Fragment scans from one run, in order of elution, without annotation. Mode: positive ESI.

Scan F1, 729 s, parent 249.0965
m/z (Th),Rel. Int. [%]
143.043,8
145.065,15
158.074,18
159.044,23
173.058,14
174.068,76
175.079,14
187.077,10
188.083,68
189.059,14
189.091,100
201.058,11
201.092,43
203.069,11
204.079,34
219.099,10
231.099,21
231.131,10

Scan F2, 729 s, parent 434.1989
m/z (Th),Rel. Int. [%]
81.031,10
151.077,70
152.081,14
177.090,10
181.085,45
189.092,57
201.093,20
203.103,17
205.086,10
207.101,12
219.102,100
220.102,15
231.100,31
249.110,17
279.121,11
328.134,10
369.166,12
381.169,13

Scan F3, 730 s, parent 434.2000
m/z (Th),Rel. Int. [%]
151.076,66
181.087,45
189.091,72
201.090,14
202.095,11
203.107,14
204.078,16
207.100,12
219.102,100
220.102,11
231.102,22
233.116,14
249.115,25
261.113,12
328.135,10
329.139,13
369.166,13
381.171,13

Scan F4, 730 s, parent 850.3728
m/z (Th),Rel. Int. [%]
151.074,4
189.088,3
219.099,7
231.111,2
249.111,37
250.113,7
279.123,100
280.126,11
281.125,3
328.128,3
381.166,4
399.180,43
400.185,13
417.190,36
418.197,10
419.228,2
434.212,9
435.223,4

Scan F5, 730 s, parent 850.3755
m/z (Th),Rel. Int. [%]
151.077,3
189.092,5
219.103,9
249.112,38
250.115,6
279.122,100
280.123,18
328.134,3
381.165,3
399.179,43
400.183,8
401.171,2
417.192,31
418.190,8
434.212,11

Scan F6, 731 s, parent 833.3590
m/z (Th),Rel. Int. [%]
151.079,6
181.087,5
189.090,10
219.100,34
220.096,4
249.109,58
250.113,9
261.111,4
279.123,100
280.128,12
328.128,13
329.135,5
369.169,5
381.167,7
399.179,72
400.181,21
417.188,25
418.193,5

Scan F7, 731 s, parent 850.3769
m/z (Th),Rel. Int. [%]
151.076,2
189.091,7
219.105,11
231.102,4
249.111,34
250.116,7
279.122,100
280.124,14
328.123,2
381.167,3
399.182,41
400.181,10
417.190,29
418.191,7
434.215,11
435.213,2

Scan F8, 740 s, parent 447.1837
m/z (Th),Rel. Int. [%]
81.034,11
181.085,63
204.081,25
205.083,8
207.101,10
219.101,100
220.105,12
231.103,34
232.105,7
233.112,14
249.111,15
261.109,13
343.125,6
344.123,6
358.144,18
359.148,10
380.158,13
411.178,13

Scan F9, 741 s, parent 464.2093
m/z (Th),Rel. Int. [%]
81.035,12
181.086,83
182.090,11
204.076,20
205.084,9
207.103,11
219.102,100
220.105,15
231.098,31
232.099,9
233.114,20
249.116,18
249.163,8
261.109,20
279.119,13
358.134,17
380.151,11
411.171,14

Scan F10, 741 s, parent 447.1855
m/z (Th),Rel. Int. [%]
81.034,6
181.087,62
182.089,8
202.099,7
204.078,25
205.087,8
219.102,100
220.107,12
231.101,37
233.118,11
249.114,11
261.116,12
279.122,7
358.140,30
359.152,7
368.163,7
380.164,14
411.179,13

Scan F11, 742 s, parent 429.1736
m/z (Th),Rel. Int. [%]
166.065,19
181.087,100
219.102,48
231.101,46
233.111,14
261.113,15
328.129,41
344.118,16
358.141,40
359.150,26
365.139,32
368.167,17
371.152,15
379.145,13
380.161,36
381.149,23
399.177,16
411.177,27

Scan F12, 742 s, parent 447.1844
m/z (Th),Rel. Int. [%]
81.034,6
181.086,61
182.090,8
202.098,5
204.078,20
205.085,7
207.101,7
219.102,100
220.105,15
231.102,29
233.117,10
249.111,12
261.112,11
358.141,33
359.145,11
368.161,5
380.160,12
411.180,10

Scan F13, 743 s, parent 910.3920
m/z (Th),Rel. Int. [%]
219.100,12
231.098,2
249.111,13
261.111,3
279.123,91
280.128,15
281.135,2
358.143,3
411.170,2
429.192,57
430.192,16
431.200,4
447.200,100
448.206,21
449.214,5
464.231,8
465.228,2

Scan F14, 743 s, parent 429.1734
m/z (Th),Rel. Int. [%]
166.062,16
181.086,100
209.080,17
219.101,53
221.082,18
231.102,33
233.117,17
328.130,50
329.127,12
344.124,18
358.139,38
359.146,33
365.138,28
368.161,20
380.162,44
381.159,15
396.153,13
411.183,25

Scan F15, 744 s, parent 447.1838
m/z (Th),Rel. Int. [%]
81.033,5
181.086,78
182.091,7
204.078,21
205.085,6
219.102,100
220.105,12
231.102,33
232.104,6
233.117,11
249.111,11
261.111,13
343.118,7
358.141,56
359.146,16
371.147,8
380.160,16
411.178,13

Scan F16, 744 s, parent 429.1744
m/z (Th),Rel. Int. [%]
166.062,20
181.086,100
209.083,17
219.101,55
221.081,19
231.102,36
233.117,15
261.113,15
328.130,44
329.130,15
344.123,16
358.142,41
359.147,30
365.140,28
368.162,16
380.162,45
381.162,17
411.181,19

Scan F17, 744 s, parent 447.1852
m/z (Th),Rel. Int. [%]
81.034,6
181.086,79
182.090,7
204.078,21
219.101,100
220.105,13
231.101,34
232.104,5
233.117,12
249.112,11
261.112,13
343.118,8
358.141,58
359.146,16
365.136,6
371.150,8
380.161,15
411.181,11

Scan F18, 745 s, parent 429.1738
m/z (Th),Rel. Int. [%]
166.063,19
181.087,100
209.082,16
219.102,57
221.081,16
231.101,36
233.117,15
261.109,13
328.132,40
344.124,21
358.143,36
359.148,32
365.138,28
368.161,21
371.151,16
380.163,43
381.152,16
411.179,22

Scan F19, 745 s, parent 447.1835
m/z (Th),Rel. Int. [%]
166.062,6
181.086,76
182.090,8
204.078,23
205.084,6
207.102,6
219.101,100
220.105,12
231.101,36
233.116,12
249.111,10
261.111,14
343.117,8
358.140,63
359.145,17
371.149,9
380.163,15
411.179,13

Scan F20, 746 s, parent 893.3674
m/z (Th),Rel. Int. [%]
181.089,8
219.102,28
220.108,3
231.102,3
249.110,22
250.117,3
261.111,4
279.122,100
280.129,10
358.140,19
359.145,5
399.177,3
411.181,7
429.190,93
430.197,24
431.189,4
447.199,36
448.199,9

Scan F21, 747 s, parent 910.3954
m/z (Th),Rel. Int. [%]
181.086,3
219.100,13
249.114,6
279.122,100
280.125,17
281.132,2
358.135,3
411.180,2
429.190,52
430.192,11
447.200,95
448.204,31
449.211,4
464.229,11
465.232,2

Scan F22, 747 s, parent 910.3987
m/z (Th),Rel. Int. [%]
181.085,3
219.100,10
249.112,10
261.110,4
279.123,100
280.127,17
358.144,3
411.186,3
429.190,48
430.192,14
431.196,4
447.200,94
448.207,22
449.205,6
464.232,9
465.226,3

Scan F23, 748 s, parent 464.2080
m/z (Th),Rel. Int. [%]
81.033,12
181.085,60
182.089,11
204.077,20
205.082,9
207.099,10
219.102,100
220.106,14
231.105,26
233.115,14
249.112,19
261.114,9
279.124,8
358.144,11
380.165,7
399.177,8
411.177,14
429.187,7

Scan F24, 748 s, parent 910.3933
m/z (Th),Rel. Int. [%]
181.086,3
219.103,10
249.114,11
261.108,2
279.122,100
280.125,17
358.132,4
429.190,53
430.199,13
447.200,92
448.205,23
449.198,5
464.223,12
465.219,4
466.172,2

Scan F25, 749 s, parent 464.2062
m/z (Th),Rel. Int. [%]
81.032,11
181.086,77
204.078,20
205.086,10
207.103,11
219.102,100
220.104,23
221.115,6
231.101,32
233.120,19
249.112,21
261.111,17
279.123,14
358.143,12
380.158,10
399.182,13
411.175,19
429.183,8

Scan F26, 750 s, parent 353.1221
m/z (Th),Rel. Int. [%]
135.044,100
151.071,19
172.090,18
188.084,21
189.085,17
201.092,64
231.099,36
252.073,38
267.064,20
268.069,31
282.092,22
283.092,23
295.090,18
304.109,42
305.097,18
308.105,20
320.112,18
335.127,16

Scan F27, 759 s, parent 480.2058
m/z (Th),Rel. Int. [%]
83.048,18
195.066,13
207.095,8
220.110,10
221.158,6
233.113,27
251.128,100
252.128,13

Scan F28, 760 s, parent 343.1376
m/z (Th),Rel. Int. [%]
69.071,26
95.085,100
173.060,24
195.082,24
199.074,45
201.055,34
209.101,21
213.054,24
213.090,81
215.069,86
227.069,34
241.088,45
243.063,22
251.142,83
252.148,22
279.138,38
297.148,55
325.143,83

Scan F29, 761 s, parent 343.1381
m/z (Th),Rel. Int. [%]
69.069,32
95.085,100
173.060,19
185.095,23
195.079,24
199.075,36
201.057,29
213.089,58
215.071,70
227.071,30
227.101,18
241.084,45
243.065,27
251.142,69
252.144,19
279.138,29
297.148,49
325.142,83

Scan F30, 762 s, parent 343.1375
m/z (Th),Rel. Int. [%]
69.070,28
83.085,21
95.085,100
173.060,23
187.074,22
195.084,20
199.075,33
201.056,26
213.057,24
213.090,68
215.070,76
227.072,27
241.085,52
243.067,21
251.144,66
279.140,26
297.147,61
325.144,80

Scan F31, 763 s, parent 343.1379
m/z (Th),Rel. Int. [%]
69.070,27
95.085,100
173.061,16
185.095,23
187.075,16
195.082,21
199.077,30
201.054,29
213.091,68
215.070,72
227.070,26
241.085,36
243.066,26
251.143,66
252.147,16
279.136,39
297.148,43
325.142,69

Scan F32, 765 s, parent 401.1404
m/z (Th),Rel. Int. [%]
135.044,100
136.049,10
161.055,15
173.059,59
181.090,49
185.062,21
187.076,12
204.080,14
207.102,10
219.104,42
231.101,32
233.112,15
249.108,10
322.118,15
325.151,10
334.122,12
338.117,14
353.135,16

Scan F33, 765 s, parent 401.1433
m/z (Th),Rel. Int. [%]
135.044,100
136.047,10
161.060,10
173.060,45
181.085,42
185.060,19
187.074,10
197.081,8
205.089,7
219.105,31
231.105,15
233.110,13
261.113,10
312.098,8
322.126,8
334.125,8
353.133,8
354.142,10

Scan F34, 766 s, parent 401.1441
m/z (Th),Rel. Int. [%]
135.046,100
151.037,9
173.059,62
174.066,10
181.087,50
185.060,19
187.075,12
204.080,18
207.100,14
219.102,39
220.103,10
231.103,13
261.115,10
312.097,12
322.129,10
338.112,10
353.134,9
365.141,8

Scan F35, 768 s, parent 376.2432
m/z (Th),Rel. Int. [%]
209.132,27
292.202,100
293.183,56
302.189,44
310.920,18
358.247,18
360.271,18

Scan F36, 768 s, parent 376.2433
m/z (Th),Rel. Int. [%]
209.133,22
218.132,15
292.195,59
293.188,68
293.231,45
294.183,23
302.188,100
302.338,8
303.188,40
323.658,11
358.262,9

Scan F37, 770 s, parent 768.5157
m/z (Th),Rel. Int. [%]
376.258,100
377.264,13
378.257,6
393.287,60
394.285,21

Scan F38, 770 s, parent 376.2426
m/z (Th),Rel. Int. [%]
209.131,32
210.135,7
218.128,9
219.113,8
275.179,15
276.194,5
292.202,72
293.186,63
294.190,12
302.187,100
303.188,19
304.192,4
358.248,19
359.251,4
369.943,4

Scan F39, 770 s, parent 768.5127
m/z (Th),Rel. Int. [%]
303.788,2
376.261,100
377.262,28
378.263,3
393.285,81
394.297,19
395.283,3

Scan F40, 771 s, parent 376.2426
m/z (Th),Rel. Int. [%]
126.075,6
208.147,8
209.128,33
210.130,8
218.138,5
275.181,18
292.200,65
293.188,77
294.187,9
302.186,100
303.186,17
358.250,15

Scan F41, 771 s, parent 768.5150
m/z (Th),Rel. Int. [%]
376.257,100
376.377,4
377.258,24
378.259,3
393.286,59
394.285,15
394.375,3
395.289,3

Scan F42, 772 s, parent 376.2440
m/z (Th),Rel. Int. [%]
209.128,41
210.118,6
218.130,7
274.186,6
275.179,13
292.202,71
293.190,68
294.193,15
302.185,100
303.190,21
343.226,5
358.247,18
359.252,5

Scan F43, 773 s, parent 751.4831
m/z (Th),Rel. Int. [%]
271.193,5
376.258,100
377.265,26
394.274,10
394.333,7

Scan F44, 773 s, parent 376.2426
m/z (Th),Rel. Int. [%]
57.070,7
126.054,4
209.130,43
210.124,8
218.126,7
219.112,7
275.173,10
292.201,69
293.189,56
294.190,9
302.185,100
303.197,17
343.216,4
358.253,20

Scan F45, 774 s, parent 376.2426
m/z (Th),Rel. Int. [%]
57.077,5
85.066,4
125.075,5
126.049,6
208.144,7
209.130,42
210.128,6
275.170,13
292.202,71
293.185,76
294.206,5
302.185,100
303.193,32
304.176,5
358.246,14
359.254,7
360.286,6

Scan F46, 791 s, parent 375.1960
m/z (Th),Rel. Int. [%]
83.051,48
95.052,100
201.133,32
209.145,31
292.201,86
293.185,95
302.187,90

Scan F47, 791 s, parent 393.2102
m/z (Th),Rel. Int. [%]
95.048,14
119.051,5
191.142,9
201.128,11
219.133,9
252.153,5
255.155,5
297.162,7
297.338,5
376.261,100
377.263,27
377.342,11

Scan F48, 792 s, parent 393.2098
m/z (Th),Rel. Int. [%]
67.051,8
95.051,15
105.069,5
119.087,5
133.106,5
175.151,11
191.143,18
201.130,12
209.151,5
219.136,19
233.156,5
251.171,9
255.156,7
292.197,5
297.167,15
376.260,100
377.265,35
378.269,5

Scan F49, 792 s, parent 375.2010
m/z (Th),Rel. Int. [%]
67.054,23
83.047,37
95.049,100
95.086,13
113.099,12
163.149,10
191.142,19
192.153,15
201.124,44
202.121,12
209.128,13
275.178,9
292.197,10
293.183,13
298.189,10
302.184,16
315.200,31
315.257,12

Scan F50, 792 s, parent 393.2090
m/z (Th),Rel. Int. [%]
83.100,6
95.052,9
107.082,7
113.102,11
119.085,11
133.102,12
175.148,10
191.147,25
192.150,7
201.129,30
202.126,11
219.137,20
220.146,6
233.155,7
255.170,7
297.173,25
376.261,100
377.260,20

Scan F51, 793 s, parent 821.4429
m/z (Th),Rel. Int. [%]
113.098,19
175.150,10
201.133,12
255.160,11
297.170,44
298.177,8
309.176,14
315.192,30
316.196,9
333.207,26
334.207,12
357.204,17
357.256,9
375.216,100
376.220,27
393.226,56
394.235,14
411.241,9

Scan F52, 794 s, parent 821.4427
m/z (Th),Rel. Int. [%]
113.096,20
175.146,7
201.129,9
231.134,8
297.174,47
298.182,10
305.206,6
309.165,21
315.194,26
316.192,7
333.206,27
334.214,7
357.208,15
375.217,100
376.220,25
393.228,42
394.227,10
411.255,8

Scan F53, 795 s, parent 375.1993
m/z (Th),Rel. Int. [%]
67.053,21
83.049,65
95.050,100
96.050,10
113.096,7
121.099,10
173.134,11
175.143,10
177.126,7
191.146,14
201.126,51
202.132,8
269.189,8
297.189,8
302.184,9
315.193,37
316.206,9
333.200,14

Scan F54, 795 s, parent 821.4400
m/z (Th),Rel. Int. [%]
113.097,20
175.147,12
201.124,9
255.160,8
297.173,46
298.180,10
309.168,31
315.191,27
316.197,7
333.207,24
334.205,7
357.207,13
375.215,100
376.218,19
377.237,8
393.228,49
394.230,13
411.247,9

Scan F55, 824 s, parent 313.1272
m/z (Th),Rel. Int. [%]
69.070,24
83.014,17
95.084,25
159.045,19
173.061,31
211.077,13
213.053,25
217.049,100
218.051,17
219.067,14
227.067,14
229.077,14
231.065,28
239.075,17
243.062,27
253.121,31
257.082,28
296.126,13

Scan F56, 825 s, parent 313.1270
m/z (Th),Rel. Int. [%]
69.069,38
83.012,25
95.084,22
159.043,15
173.063,29
213.053,28
215.069,10
217.049,100
218.055,16
227.072,23
229.085,11
231.066,45
239.072,20
243.067,25
253.118,10
257.076,41
267.141,10
295.128,24

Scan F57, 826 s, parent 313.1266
m/z (Th),Rel. Int. [%]
69.070,35
83.012,21
95.085,21
159.043,18
173.059,24
203.069,10
213.054,28
215.072,12
217.049,100
218.055,16
227.070,18
229.048,10
231.066,25
239.071,21
243.067,25
253.122,17
257.081,29
295.133,16

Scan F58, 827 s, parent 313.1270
m/z (Th),Rel. Int. [%]
69.070,30
83.013,24
95.087,26
159.043,11
173.061,37
203.072,10
211.073,9
213.053,32
217.049,100
218.052,12
227.070,19
229.082,11
231.065,39
239.067,27
243.067,21
253.122,17
257.080,36
295.129,13

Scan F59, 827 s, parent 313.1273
m/z (Th),Rel. Int. [%]
69.069,29
83.012,17
95.085,26
159.043,20
173.059,37
211.079,12
213.053,30
215.070,10
217.048,100
218.051,17
227.068,18
229.084,11
231.065,30
239.069,16
243.064,27
253.124,14
257.080,33
295.130,15

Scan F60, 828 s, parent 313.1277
m/z (Th),Rel. Int. [%]
69.070,29
83.012,19
95.085,22
159.045,23
173.060,30
211.077,9
213.055,29
217.049,100
218.054,12
227.071,19
229.050,9
229.081,9
231.066,33
239.071,23
243.067,24
253.117,16
257.079,34
295.132,15

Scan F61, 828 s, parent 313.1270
m/z (Th),Rel. Int. [%]
69.069,38
83.011,17
95.086,25
159.045,13
173.060,29
203.072,9
213.057,30
215.070,12
217.049,100
218.051,12
227.070,18
229.081,10
231.067,27
239.071,22
243.066,28
253.124,20
257.079,27
295.139,10

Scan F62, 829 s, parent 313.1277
m/z (Th),Rel. Int. [%]
69.069,29
83.014,24
83.085,11
95.085,26
159.042,19
173.061,28
203.073,12
213.054,36
217.049,100
218.051,18
227.071,21
229.056,11
229.082,12
231.066,46
239.070,25
243.065,22
253.119,20
257.081,35

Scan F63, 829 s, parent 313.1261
m/z (Th),Rel. Int. [%]
69.070,25
83.013,16
95.086,24
159.044,21
173.059,28
203.067,11
213.053,21
215.072,10
217.048,100
218.050,15
227.071,20
229.088,9
231.067,33
239.067,18
243.065,30
253.122,10
257.080,24
295.128,15

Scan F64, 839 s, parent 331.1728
m/z (Th),Rel. Int. [%]
67.054,14
69.071,7
109.100,100
133.106,7
153.050,6
157.055,6
159.082,9
185.103,7
187.070,13
188.088,12
211.076,8
229.085,13
230.082,10
231.103,12
243.099,7
247.094,11
261.111,7
313.189,9

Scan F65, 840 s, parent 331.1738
m/z (Th),Rel. Int. [%]
67.055,19
81.070,10
83.090,11
109.102,100
110.107,12
159.077,10
187.072,14
193.097,6
199.077,7
205.089,8
217.085,7
229.083,9
231.101,7
243.098,8
257.122,7
277.148,7
285.176,8
313.182,10

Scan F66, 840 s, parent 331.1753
m/z (Th),Rel. Int. [%]
67.054,14
81.069,11
83.086,9
109.101,100
110.104,20
159.080,14
185.095,7
187.073,22
201.091,9
205.087,26
211.075,7
217.083,8
229.086,9
230.090,9
247.094,7
261.107,8
313.179,17
314.181,12

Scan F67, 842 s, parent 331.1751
m/z (Th),Rel. Int. [%]
67.054,13
69.069,4
81.069,5
95.088,4
107.083,4
109.100,100
110.104,7
159.081,5
187.078,8
203.094,4
205.084,14
211.108,5
225.088,5
229.087,10
230.093,7
231.105,8
243.104,9
313.183,5

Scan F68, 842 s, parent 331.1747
m/z (Th),Rel. Int. [%]
67.055,10
69.069,6
81.070,9
83.085,6
109.100,100
110.106,7
159.080,5
171.080,5
187.074,9
201.088,8
205.086,18
217.086,6
228.079,8
229.089,6
231.102,5
243.103,5
261.114,6
313.176,19

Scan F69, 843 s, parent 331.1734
m/z (Th),Rel. Int. [%]
67.054,13
69.070,6
81.069,6
109.101,100
110.104,11
159.081,7
187.072,15
205.083,15
211.108,8
217.081,10
218.091,5
228.079,5
229.086,13
230.092,5
231.098,6
243.105,6
247.096,6
313.177,18

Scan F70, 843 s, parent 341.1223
m/z (Th),Rel. Int. [%]
69.069,59
83.011,25
95.085,60
173.060,32
203.066,25
213.056,35
217.052,57
227.069,29
231.067,25
241.049,32
245.047,43
253.121,24
255.062,30
259.063,24
271.059,39
285.080,58
323.129,100
324.136,29

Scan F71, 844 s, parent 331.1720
m/z (Th),Rel. Int. [%]
67.054,21
81.067,6
83.085,5
109.101,100
110.103,9
187.074,10
205.083,21
217.085,5
228.073,6
229.080,10
230.089,5
231.098,7
243.098,12
245.114,7
257.118,11
261.111,9
285.175,6
313.181,12

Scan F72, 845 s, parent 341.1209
m/z (Th),Rel. Int. [%]
69.069,75
83.011,35
95.086,68
173.059,36
213.056,32
217.051,71
229.074,24
231.062,30
239.068,23
243.063,23
245.050,33
255.069,38
257.082,44
259.062,27
271.057,47
285.078,38
323.126,100
324.126,25

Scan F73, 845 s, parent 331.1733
m/z (Th),Rel. Int. [%]
67.056,10
81.071,5
83.085,6
95.081,5
109.101,100
110.105,5
145.065,5
159.081,6
187.077,5
199.076,5
205.085,15
217.086,7
225.084,7
229.085,14
230.091,7
231.096,9
243.098,5
313.178,12

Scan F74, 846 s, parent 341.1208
m/z (Th),Rel. Int. [%]
69.069,50
83.011,40
95.085,74
159.046,24
173.058,24
213.057,24
217.050,65
227.068,19
231.066,36
241.049,20
243.066,23
245.046,27
255.062,25
259.057,30
285.075,36
323.130,100
323.190,22
324.135,21

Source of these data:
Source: Eremophila caerulea
Instrument: micrOTOF-Q II
Phylogenetic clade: h3
Setting: eremean
Material: leaf extract
Dataset: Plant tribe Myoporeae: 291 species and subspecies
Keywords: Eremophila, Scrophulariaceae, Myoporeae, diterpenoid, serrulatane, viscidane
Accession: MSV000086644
